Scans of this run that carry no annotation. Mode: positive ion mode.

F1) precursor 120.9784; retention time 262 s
# m/z,Abundance
56.9644,72.4
60.9572,5.6
65.0381,12.7
70.9797,9.0
84.9590,100.0
88.9519,6.0
88.9899,6.3
95.0484,4.5
102.9695,13.1
107.0001,5.6

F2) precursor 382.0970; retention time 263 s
# m/z,Abundance
134.0591,26.4
192.0507,5.5
210.0602,61.5
223.9995,14.3
228.0706,100.0
246.0598,7.4
264.0704,20.2
288.0705,27.0
306.0811,30.0
368.0818,11.6

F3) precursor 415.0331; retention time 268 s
# m/z,Abundance
73.0461,63.4
91.0565,89.9
313.2034,18.3
326.9660,7.5
331.2144,8.5
344.9750,100.0
415.0347,21.8

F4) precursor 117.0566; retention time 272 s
# m/z,Abundance
56.9644,95.1
84.9590,100.0
90.0458,6.8
102.9696,12.2
117.0565,17.4

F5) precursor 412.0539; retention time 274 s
# m/z,Abundance
98.9746,8.0
144.9796,9.9
208.0272,100.0
226.0380,85.3
250.0375,24.6
278.0329,59.0
296.0431,13.5
304.0484,10.1
306.0281,20.1
324.0385,10.2

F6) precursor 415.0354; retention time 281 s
# m/z,Abundance
73.0461,65.9
91.0565,100.0
295.1934,6.4
313.2036,25.5
326.9660,7.5
331.2141,9.1
344.9750,100.0
345.0232,4.0
415.0356,22.1

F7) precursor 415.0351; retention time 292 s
# m/z,Abundance
73.0460,58.8
91.0564,92.0
313.2029,14.3
326.9652,6.1
331.2150,6.6
344.9749,100.0
415.0349,32.2

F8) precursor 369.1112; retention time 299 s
# m/z,Abundance
56.9645,47.9
95.0850,4.3
147.1161,5.8
176.0375,9.6
178.0531,97.6
196.0637,36.4
204.0326,15.5
222.0428,100.0
240.0533,46.7
369.1108,9.9

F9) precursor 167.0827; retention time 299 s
# m/z,Abundance
104.0568,20.2
120.0800,14.6
121.0833,100.0

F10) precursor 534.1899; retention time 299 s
# m/z,Abundance
178.0528,14.6
204.0326,6.5
222.0425,59.3
240.0530,32.9
351.0992,4.3
369.1105,100.0
387.1212,9.1

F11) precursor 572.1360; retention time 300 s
# m/z,Abundance
296.0100,9.7
351.0157,16.6
353.0317,15.6
369.0258,6.6
422.0520,10.3
425.0668,10.6
443.0769,10.3
481.0805,54.3
499.0916,8.7
572.1350,100.0

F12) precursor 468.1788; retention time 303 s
# m/z,Abundance
115.9959,6.6
178.0523,9.0
196.0636,39.0
222.0433,24.4
240.0530,100.0
254.0679,11.1
283.9663,5.7
303.0999,28.1
321.1092,14.7
369.1106,29.2

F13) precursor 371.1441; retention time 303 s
# m/z,Abundance
73.0462,70.8
91.0566,100.0
95.0847,6.0
107.0515,11.3
222.0431,6.3
266.9992,5.2
268.9770,16.6
285.0084,80.8
299.0600,10.8
355.0694,15.6

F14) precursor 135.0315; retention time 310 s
# m/z,Abundance
56.9643,27.1
84.9590,100.0
102.9695,14.2

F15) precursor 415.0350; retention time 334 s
# m/z,Abundance
73.0460,62.9
91.0564,93.1
295.1953,6.3
313.2035,19.6
326.9669,4.6
331.2137,12.1
344.9748,100.0
415.0351,17.1

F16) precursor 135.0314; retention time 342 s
# m/z,Abundance
56.9643,37.1
70.9796,4.0
84.9590,100.0
102.9695,11.7

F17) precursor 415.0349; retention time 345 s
# m/z,Abundance
73.0460,73.0
91.0565,99.7
295.1938,4.8
313.2037,14.7
326.9663,9.0
331.2139,9.4
344.9747,100.0
415.0347,30.3

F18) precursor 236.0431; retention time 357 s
# m/z,Abundance
56.9643,100.0
57.0694,18.4
84.9590,47.7
112.9902,13.3
115.0057,20.7
131.0007,7.8
133.0164,35.3
134.0596,10.9
151.0268,16.7
191.0577,16.4

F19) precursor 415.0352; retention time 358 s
# m/z,Abundance
73.0465,71.9
91.0570,99.2
139.0126,14.8
218.9690,84.2
313.2035,12.8
326.9657,7.6
331.2136,7.2
344.9751,100.0
415.0351,20.9

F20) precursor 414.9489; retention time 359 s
# m/z,Abundance
73.0464,76.9
91.0568,97.0
139.0124,12.2
218.9690,59.4
313.2041,12.4
326.9671,5.9
331.2137,4.8
344.9752,100.0

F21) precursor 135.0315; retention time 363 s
# m/z,Abundance
56.9643,38.4
67.0285,5.1
70.9796,4.2
84.9590,100.0
88.9897,4.1
102.9695,12.5

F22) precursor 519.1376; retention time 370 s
# m/z,Abundance
73.0465,17.2
91.0569,25.8
149.0441,19.5
167.0548,44.4
239.0942,9.3
281.0506,10.2
299.0605,100.0
344.9749,24.3
359.0274,9.1
415.0343,9.9

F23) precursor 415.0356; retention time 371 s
# m/z,Abundance
73.0460,67.3
91.0565,85.0
295.1941,4.7
313.2035,21.2
326.9667,7.8
331.2134,10.0
344.9749,100.0
415.0356,23.9

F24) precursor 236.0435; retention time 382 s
# m/z,Abundance
56.9643,100.0
84.9590,17.2
112.9901,33.4
115.0057,17.2
131.0006,29.8
133.0163,35.8
149.0113,12.0
151.0269,19.1
189.0425,28.8
191.0579,36.3

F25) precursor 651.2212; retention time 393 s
# m/z,Abundance
188.0696,9.2
217.0637,13.8
235.0743,4.4
243.0431,13.8
261.0536,100.0
279.0640,29.0
316.0591,6.5
402.1109,7.7
430.1058,10.3
447.1322,35.6

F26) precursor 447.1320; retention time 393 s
# m/z,Abundance
217.0641,26.8
218.0673,21.3
235.0746,10.3
243.0437,11.6
244.0467,11.5
261.0539,100.0
262.0570,95.6
279.0643,30.2
280.0674,29.7
403.1142,11.7

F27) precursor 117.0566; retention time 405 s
# m/z,Abundance
56.9643,100.0
84.9590,99.6
89.0379,4.1
90.0457,9.5
102.9695,11.0
115.0534,4.9
117.0565,20.8

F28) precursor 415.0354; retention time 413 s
# m/z,Abundance
73.0461,65.4
91.0565,91.6
313.2037,18.4
326.9655,6.7
331.2140,9.7
344.9750,100.0
415.0351,20.1

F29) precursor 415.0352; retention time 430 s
# m/z,Abundance
73.0460,68.9
91.0564,100.0
313.2034,19.3
326.9644,4.9
331.2142,10.6
344.9748,97.5
415.0345,21.3

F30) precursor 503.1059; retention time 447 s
# m/z,Abundance
73.0462,37.8
91.0566,35.6
149.0439,43.7
167.0544,89.6
168.0550,30.9
299.0606,83.3
300.0611,100.0
344.9757,20.2
345.9753,32.6
416.0361,23.3

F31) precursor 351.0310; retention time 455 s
# m/z,Abundance
97.9906,15.1
116.0011,11.0
221.9893,6.6
239.9991,63.2
258.0097,100.0
325.0520,4.2
337.2042,4.3

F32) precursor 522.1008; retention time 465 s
# m/z,Abundance
175.0335,100.0
224.0287,24.1
258.0046,48.4
276.0151,24.2
298.0721,10.4
370.0576,34.1
388.0682,28.3
392.0404,6.1
410.0504,10.9
522.1025,38.7

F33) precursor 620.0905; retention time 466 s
# m/z,Abundance
175.0330,10.7
224.0278,27.9
257.9734,4.6
258.0035,93.4
276.0139,42.2
393.0700,14.3
419.0507,100.0
437.0598,8.7
459.0403,12.6
620.0881,18.8

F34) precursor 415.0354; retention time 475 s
# m/z,Abundance
73.0461,71.2
91.0565,92.7
313.2037,16.0
326.9647,7.6
331.2140,7.7
344.9750,100.0
415.0351,23.1

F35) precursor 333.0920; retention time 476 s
# m/z,Abundance
144.0803,5.9
202.0708,31.5
219.0971,38.6
220.0811,100.0
237.1080,12.1
238.0918,20.4
243.0974,12.7
261.1078,58.4
275.1100,6.3
279.1183,62.1

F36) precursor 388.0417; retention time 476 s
# m/z,Abundance
97.9905,28.4
184.0723,50.0
206.0478,17.2
259.0746,100.0
260.0595,17.4
277.0848,77.3
303.0252,26.4
344.0511,25.8
356.0690,18.9
388.0414,39.6

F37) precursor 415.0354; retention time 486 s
# m/z,Abundance
73.0460,67.6
91.0564,93.9
107.9657,7.3
270.0755,8.7
295.1935,6.4
313.2032,19.3
326.9648,7.2
331.2137,10.4
344.9750,100.0
415.0353,23.3

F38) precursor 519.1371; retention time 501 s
# m/z,Abundance
73.0464,19.4
91.0568,22.1
149.0441,19.6
167.0546,40.6
239.0935,9.5
281.0503,11.3
299.0601,100.0
344.9744,24.4
359.0266,7.7
415.0342,10.2

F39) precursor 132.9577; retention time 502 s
# m/z,Abundance
56.9418,6.1
68.9816,47.2
86.9920,79.7
91.0232,5.4
91.0535,4.2
104.9070,9.6
105.0025,100.0
105.0690,10.1
119.0180,18.2
123.0130,16.9

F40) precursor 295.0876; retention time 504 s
# m/z,Abundance
253.0773,19.5
271.0877,100.0
281.0720,30.8
285.1035,4.4

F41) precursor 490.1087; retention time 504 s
# m/z,Abundance
101.9489,100.0
119.9594,29.5
137.9699,13.2
296.0296,11.8
314.0391,96.9
332.0497,69.5

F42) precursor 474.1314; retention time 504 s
# m/z,Abundance
84.9589,26.4
252.0690,12.0
280.0521,9.2
297.0493,8.0
298.0617,100.0
316.0725,83.0
474.1282,4.5

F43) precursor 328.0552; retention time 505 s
# m/z,Abundance
72.0800,6.7
101.9488,100.0
119.9593,39.5
137.9699,17.4
282.0738,4.0
314.0392,24.5

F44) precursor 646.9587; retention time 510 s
# m/z,Abundance
153.0279,15.7
154.0313,6.2
232.9846,100.0
233.9875,44.9
477.9582,4.6
488.0522,5.2

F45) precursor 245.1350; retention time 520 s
# m/z,Abundance
55.0537,8.1
56.9642,9.8
81.0690,8.9
84.9589,10.7
91.0532,9.5
95.0845,8.8
105.0690,8.1
133.1002,10.4
161.1313,8.2
245.1346,100.0

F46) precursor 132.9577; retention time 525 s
# m/z,Abundance
56.9418,5.6
68.9816,46.1
86.9920,76.2
91.0233,4.9
104.9070,9.3
105.0025,100.0
105.0691,8.8
119.0181,18.2
123.0130,16.0

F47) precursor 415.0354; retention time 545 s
# m/z,Abundance
73.0460,72.9
91.0564,92.4
107.9658,7.7
295.1930,5.2
313.2033,17.0
326.9661,8.4
331.2147,9.8
344.9749,100.0
415.0344,21.7

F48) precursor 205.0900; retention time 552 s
# m/z,Abundance
56.9644,28.1
100.9902,18.8
119.0007,19.7
126.0429,23.3
139.0506,49.4
161.0637,86.7
163.0268,43.8
183.0768,93.3
189.0425,13.6
205.0898,100.0

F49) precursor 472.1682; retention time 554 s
# m/z,Abundance
107.9657,9.5
207.0522,12.6
233.0683,32.3
251.0787,18.7
259.0845,6.5
277.0945,28.0
303.1083,6.1
321.1201,11.7
365.1465,18.9
409.1726,100.0

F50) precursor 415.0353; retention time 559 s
# m/z,Abundance
73.0460,65.2
80.9469,4.7
91.0564,94.6
107.9658,9.3
295.1930,4.4
313.2033,18.8
326.9658,7.8
331.2126,9.2
344.9746,100.0
415.0346,24.0

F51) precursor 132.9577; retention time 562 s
# m/z,Abundance
56.9418,5.9
68.9816,47.8
86.9920,77.1
91.0233,5.2
104.9070,9.2
105.0025,100.0
105.0690,7.5
119.0181,18.6
123.0130,15.7

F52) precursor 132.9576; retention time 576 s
# m/z,Abundance
56.9418,6.4
68.9816,47.4
86.9920,77.1
91.0233,5.5
104.9070,8.7
105.0025,100.0
105.0691,6.9
119.0181,18.7
123.0130,15.6

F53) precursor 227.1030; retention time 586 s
# m/z,Abundance
56.9645,17.4
100.9904,16.0
119.0009,14.4
139.0508,26.0
161.0639,46.7
163.0270,35.3
183.0770,47.0
205.0900,79.5
207.0532,30.4
227.1030,100.0

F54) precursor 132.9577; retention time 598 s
# m/z,Abundance
56.9417,6.8
68.9815,46.3
72.9365,4.2
86.9919,77.9
91.0232,5.4
104.9069,9.1
105.0024,100.0
105.0690,6.5
119.0180,19.5
123.0129,14.9

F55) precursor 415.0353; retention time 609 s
# m/z,Abundance
73.0461,62.5
91.0565,92.2
107.9658,8.6
313.2034,18.2
326.9653,7.5
331.2136,8.6
344.9749,100.0
415.0347,23.6

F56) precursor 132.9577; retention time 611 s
# m/z,Abundance
56.9418,6.1
68.9816,48.9
86.9920,77.8
91.0233,5.2
104.9070,8.5
105.0024,100.0
105.0690,6.0
119.0180,18.6
123.0130,15.5

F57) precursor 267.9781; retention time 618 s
# m/z,Abundance
117.0564,71.7
143.0720,36.1
145.0513,12.1
169.0512,6.5
187.0618,4.0
197.9726,6.5
225.9674,100.0
267.9781,12.7

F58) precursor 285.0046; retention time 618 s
# m/z,Abundance
117.0565,33.8
143.0721,22.9
145.0514,5.7
158.0830,8.2
169.0511,4.1
197.9727,5.7
225.9674,100.0
238.9989,5.0
267.9781,46.2

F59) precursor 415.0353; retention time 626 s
# m/z,Abundance
73.0460,63.8
80.9470,5.3
91.0565,87.8
107.9657,9.0
295.1939,5.3
313.2036,21.9
326.9663,8.3
331.2136,13.8
344.9751,100.0
415.0350,23.5

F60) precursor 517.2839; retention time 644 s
# m/z,Abundance
73.0462,24.7
91.0566,26.9
149.0439,20.8
167.0544,46.9
239.0939,12.9
281.0508,12.2
299.0605,100.0
300.0615,11.1
344.9753,25.2
359.0276,9.8

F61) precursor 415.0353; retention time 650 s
# m/z,Abundance
73.0460,70.5
80.9471,4.8
91.0565,89.2
107.9658,9.4
313.2036,20.5
326.9656,7.7
331.2141,10.7
344.9749,100.0
415.0352,22.3

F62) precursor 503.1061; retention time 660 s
# m/z,Abundance
73.0462,39.8
91.0566,44.4
107.9659,31.7
149.0440,40.2
167.0546,73.5
168.0554,29.7
299.0604,83.3
300.0613,100.0
344.9751,22.7
345.9762,34.0

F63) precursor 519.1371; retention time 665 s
# m/z,Abundance
73.0464,18.2
91.0568,20.2
149.0440,17.8
167.0546,38.9
239.0940,9.3
281.0502,10.2
299.0601,100.0
344.9745,24.7
359.0267,8.1
415.0343,10.2

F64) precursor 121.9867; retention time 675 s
# m/z,Abundance
56.9643,11.0
57.9343,100.0
59.9400,14.9
71.9513,4.4
79.0536,4.7
94.0644,7.8
95.0482,4.2
105.0692,4.6
107.9707,17.0

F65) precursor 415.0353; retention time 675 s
# m/z,Abundance
73.0460,65.5
80.9472,5.4
91.0565,94.2
107.9659,12.9
222.1094,5.7
313.2035,26.5
326.9663,6.1
331.2141,10.0
344.9749,100.0
415.0350,23.7

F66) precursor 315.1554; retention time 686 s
# m/z,Abundance
161.0639,9.5
163.0268,11.4
189.0425,9.4
196.0847,8.3
207.0530,14.9
233.0687,16.9
251.0791,10.3
277.0950,12.9
293.1422,26.8
315.1554,100.0

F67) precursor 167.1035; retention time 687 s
# m/z,Abundance
56.9643,20.4
58.9421,5.1
70.9797,13.0
84.9590,100.0
88.9899,7.7
102.9695,12.5
104.9473,5.1
106.9629,4.2
107.0001,5.5
121.0157,4.0

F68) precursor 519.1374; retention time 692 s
# m/z,Abundance
73.0461,21.8
91.0565,24.8
149.0438,23.6
167.0543,44.0
239.0936,11.2
281.0504,10.8
299.0603,100.0
344.9753,22.5
359.0266,10.4
415.0346,9.8

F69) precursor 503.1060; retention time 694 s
# m/z,Abundance
73.0464,27.7
91.0568,29.5
149.0441,30.2
167.0546,67.7
239.0937,15.0
281.0504,10.3
299.0601,100.0
344.9745,28.6
359.0267,12.4
415.0338,13.3

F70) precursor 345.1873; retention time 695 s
# m/z,Abundance
84.9588,13.5
284.9176,5.3
302.9279,4.3
303.1396,12.5
345.1866,100.0

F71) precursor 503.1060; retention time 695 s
# m/z,Abundance
73.0462,49.4
91.0566,56.9
107.9660,48.6
149.0440,46.5
167.0544,100.0
168.0548,28.1
299.0605,91.8
300.0616,96.3
345.9759,40.8
416.0367,29.2

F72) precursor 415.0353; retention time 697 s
# m/z,Abundance
73.0461,65.3
80.9471,5.7
91.0565,92.4
107.9659,10.8
313.2039,19.3
326.9664,8.1
331.2141,11.3
344.9751,100.0
415.0357,24.3

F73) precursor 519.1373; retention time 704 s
# m/z,Abundance
73.0461,20.3
91.0565,22.0
149.0438,20.5
167.0543,41.0
239.0936,10.8
281.0506,12.8
283.0291,7.9
299.0605,100.0
344.9756,25.8
415.0359,10.2

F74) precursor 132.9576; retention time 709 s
# m/z,Abundance
56.9418,6.9
68.9816,50.0
86.9920,80.6
91.0233,5.7
101.0076,4.8
104.9070,7.6
105.0025,100.0
105.0691,7.4
119.0181,20.1
123.0130,16.0

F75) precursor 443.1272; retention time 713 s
# m/z,Abundance
62.9813,9.6
80.9475,6.5
104.9915,20.7
107.9658,11.1
118.9707,18.6
159.0023,10.7
221.0023,12.5
267.0956,100.0
281.1111,15.3
341.2349,22.0

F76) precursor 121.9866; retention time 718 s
# m/z,Abundance
56.9643,5.9
57.9343,100.0
59.9400,17.3
79.0535,4.5
94.0644,8.5
95.0483,4.0
105.0690,4.4
107.9707,15.4

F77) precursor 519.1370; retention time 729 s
# m/z,Abundance
73.0462,18.5
91.0567,24.0
149.0440,21.5
167.0546,40.6
273.1227,21.9
281.0509,10.7
291.1329,15.8
299.0609,100.0
344.9757,23.3
415.0363,11.5

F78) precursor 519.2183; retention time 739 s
# m/z,Abundance
73.0463,21.8
91.0567,25.9
149.0440,20.8
167.0544,42.7
199.0203,40.5
281.0498,10.8
299.0602,100.0
343.1863,89.6
344.9750,25.4
519.2258,17.2

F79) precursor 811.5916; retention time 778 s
# m/z,Abundance
86.0957,14.8
124.9990,8.3
184.0726,100.0
185.0759,15.1
186.0771,10.4

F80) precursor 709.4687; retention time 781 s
# m/z,Abundance
72.9530,3.7
86.0957,14.7
104.1062,23.2
184.0728,4.6
709.4677,100.0

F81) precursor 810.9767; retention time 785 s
# m/z,Abundance
86.0957,13.3
124.9991,8.1
184.0726,100.0
185.0759,23.5
186.0771,10.3

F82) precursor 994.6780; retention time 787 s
# m/z,Abundance
86.0957,11.2
124.9991,5.2
184.0726,100.0
185.0759,26.1
186.0770,16.5

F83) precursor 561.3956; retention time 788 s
# m/z,Abundance
86.0959,5.8
104.1066,11.8
111.1154,5.6
141.1204,5.4
184.0724,10.7
296.2145,6.6
543.3992,6.8
561.3974,100.0

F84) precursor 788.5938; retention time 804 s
# m/z,Abundance
60.0803,4.2
86.0957,18.1
87.0991,5.7
104.1062,4.2
124.9990,8.6
184.0726,100.0
185.0758,34.9
186.0771,32.8
187.0803,6.9

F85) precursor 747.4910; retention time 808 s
# m/z,Abundance
86.0959,10.5
124.9991,6.6
146.9810,32.9
184.0726,100.0
185.0759,13.5
623.4990,6.5

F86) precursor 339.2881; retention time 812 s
# m/z,Abundance
55.0538,72.9
57.0330,43.6
57.0694,46.5
67.0536,46.0
69.0693,100.0
81.0692,59.4
83.0848,70.5
95.0848,57.5
97.1004,43.9
339.2891,92.4

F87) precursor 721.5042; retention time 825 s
# m/z,Abundance
71.0292,3.2
86.0956,6.5
114.9908,5.2
146.9805,7.1
184.0721,40.7
185.0754,12.2
235.2054,4.5
334.1126,4.2
721.5040,100.0

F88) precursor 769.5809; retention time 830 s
# m/z,Abundance
86.0957,15.9
124.9990,7.9
184.0725,100.0
185.0757,32.3
186.0770,23.1

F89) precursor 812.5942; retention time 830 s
# m/z,Abundance
60.0802,4.1
86.0956,26.6
87.0990,6.2
124.9989,9.7
184.0725,100.0
185.0757,32.8
186.0770,29.1
187.0796,6.4

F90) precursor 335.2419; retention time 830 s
# m/z,Abundance
95.0846,4.3
303.2161,30.7
321.2260,100.0
335.2426,5.6

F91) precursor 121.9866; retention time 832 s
# m/z,Abundance
57.9343,100.0
59.9400,5.8
79.0535,4.7
107.9707,16.3

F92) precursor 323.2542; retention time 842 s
# m/z,Abundance
52.9775,5.3
55.0539,8.0
56.9643,100.0
82.0940,5.6
92.9851,17.8
136.8514,6.3

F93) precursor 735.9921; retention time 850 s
# m/z,Abundance
86.0957,11.5
124.9990,6.8
184.0725,100.0
185.0758,16.6

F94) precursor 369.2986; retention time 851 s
# m/z,Abundance
57.0694,100.0
69.0693,17.0
71.0850,68.6
81.0693,29.2
83.0849,19.1
85.1005,39.7
95.0849,43.0
109.1005,26.5
147.1161,17.3
369.3001,56.8

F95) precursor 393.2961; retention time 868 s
# m/z,Abundance
57.0695,13.7
69.0692,4.9
71.0849,10.8
86.0956,10.3
95.0849,8.0
104.1058,6.6
151.0281,5.8
325.2403,7.1
343.2507,9.0
393.2961,100.0

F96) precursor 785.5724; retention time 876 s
# m/z,Abundance
56.9223,4.8
71.0723,4.7
86.0957,22.4
87.0992,6.4
146.9808,39.4
147.9839,4.8
148.9851,9.0
184.0724,100.0
185.0753,15.6
602.5128,10.2

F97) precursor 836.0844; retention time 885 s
# m/z,Abundance
86.0958,13.3
124.9991,7.9
184.0726,100.0
185.0760,14.1

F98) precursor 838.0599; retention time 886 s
# m/z,Abundance
60.0803,4.5
86.0957,19.5
87.0991,4.6
124.9990,11.9
184.0726,100.0
185.0758,29.4
186.0771,19.6

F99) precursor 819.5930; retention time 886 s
# m/z,Abundance
60.0803,4.1
86.0957,18.9
124.9990,8.1
146.9811,4.5
184.0726,100.0
185.0758,13.6

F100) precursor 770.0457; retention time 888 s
# m/z,Abundance
86.0957,13.5
124.9990,8.0
184.0726,100.0
185.0759,14.3

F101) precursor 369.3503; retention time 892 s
# m/z,Abundance
57.0694,97.2
71.0849,61.1
81.0691,47.6
85.1004,33.5
95.0847,61.9
109.1003,42.7
135.1160,39.6
147.1160,57.4
161.1315,43.1
369.3463,100.0

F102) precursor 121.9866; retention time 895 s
# m/z,Abundance
57.9343,100.0
59.9400,4.9
79.0535,8.1
107.0721,5.6
107.9707,16.8

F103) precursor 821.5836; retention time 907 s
# m/z,Abundance
86.0957,23.7
124.9990,10.6
184.0725,100.0
185.0757,10.6
526.3283,4.4

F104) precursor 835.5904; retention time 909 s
# m/z,Abundance
86.0957,44.8
124.9992,8.1
134.9681,5.5
146.9808,36.3
148.9850,7.5
184.0724,100.0
185.0761,11.3
271.7891,5.2
551.2219,5.3
652.5252,14.5

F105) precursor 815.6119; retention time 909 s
# m/z,Abundance
86.0957,17.6
124.9990,8.6
184.0725,100.0
185.0755,12.6
186.0769,13.3

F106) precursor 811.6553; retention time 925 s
# m/z,Abundance
86.0957,15.5
124.9990,9.4
184.0725,100.0
185.0758,15.9

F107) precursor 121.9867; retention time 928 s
# m/z,Abundance
57.9343,100.0
59.9400,5.0
79.0535,5.4
107.9707,16.4

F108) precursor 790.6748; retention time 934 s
# m/z,Abundance
86.0957,13.9
124.9990,7.9
184.0725,100.0
185.0758,29.9
186.0770,23.0

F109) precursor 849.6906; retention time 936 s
# m/z,Abundance
86.0957,15.6
124.9991,7.9
184.0725,100.0
185.0757,10.6
849.6931,4.7

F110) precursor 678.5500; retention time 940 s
# m/z,Abundance
86.0957,13.7
87.0991,5.4
124.9991,6.1
184.0726,100.0
185.0759,44.8
186.0770,38.7
187.0801,5.3

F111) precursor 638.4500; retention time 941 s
# m/z,Abundance
146.9802,58.2
280.2614,4.2
474.4653,4.2
514.4572,100.0
638.4491,26.2

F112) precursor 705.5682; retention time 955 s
# m/z,Abundance
86.0957,13.5
124.9991,8.5
184.0725,100.0
185.0756,31.0
186.0769,32.9
187.0799,8.4

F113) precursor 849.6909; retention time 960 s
# m/z,Abundance
67.0536,4.1
81.0692,4.9
86.0957,17.1
124.9990,8.8
184.0725,100.0
185.0757,10.2
849.6931,8.0

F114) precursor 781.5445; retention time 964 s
# m/z,Abundance
86.0957,20.0
124.9990,8.5
184.0725,100.0
185.0758,23.2
186.0769,12.4

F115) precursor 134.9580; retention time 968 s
# m/z,Abundance
56.9643,100.0
57.9343,4.7
58.9421,11.5
70.9798,95.1
79.0536,4.7
84.9590,4.1
88.9901,42.5
107.0002,20.3

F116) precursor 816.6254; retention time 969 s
# m/z,Abundance
86.0957,12.5
124.9990,7.5
184.0725,100.0
185.0758,12.7

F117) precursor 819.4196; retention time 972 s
# m/z,Abundance
57.0695,4.7
86.0957,23.2
87.0991,4.7
124.9990,9.0
146.9810,8.8
184.0726,100.0
185.0760,31.0
186.0771,21.8
187.0809,4.7
636.5519,4.1

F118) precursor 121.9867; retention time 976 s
# m/z,Abundance
57.9343,100.0
59.9400,5.2
79.0535,4.1
107.0721,4.1
107.9707,18.3

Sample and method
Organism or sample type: Homo sapiens
Mass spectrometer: Orbitrap Fusion Lumos
This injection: material: plasma (NIST RM 8231 suite); extract: cold ethanol protein precipitation; method: C18 HSS T3, positive mode; group: suite 2 material B
Study: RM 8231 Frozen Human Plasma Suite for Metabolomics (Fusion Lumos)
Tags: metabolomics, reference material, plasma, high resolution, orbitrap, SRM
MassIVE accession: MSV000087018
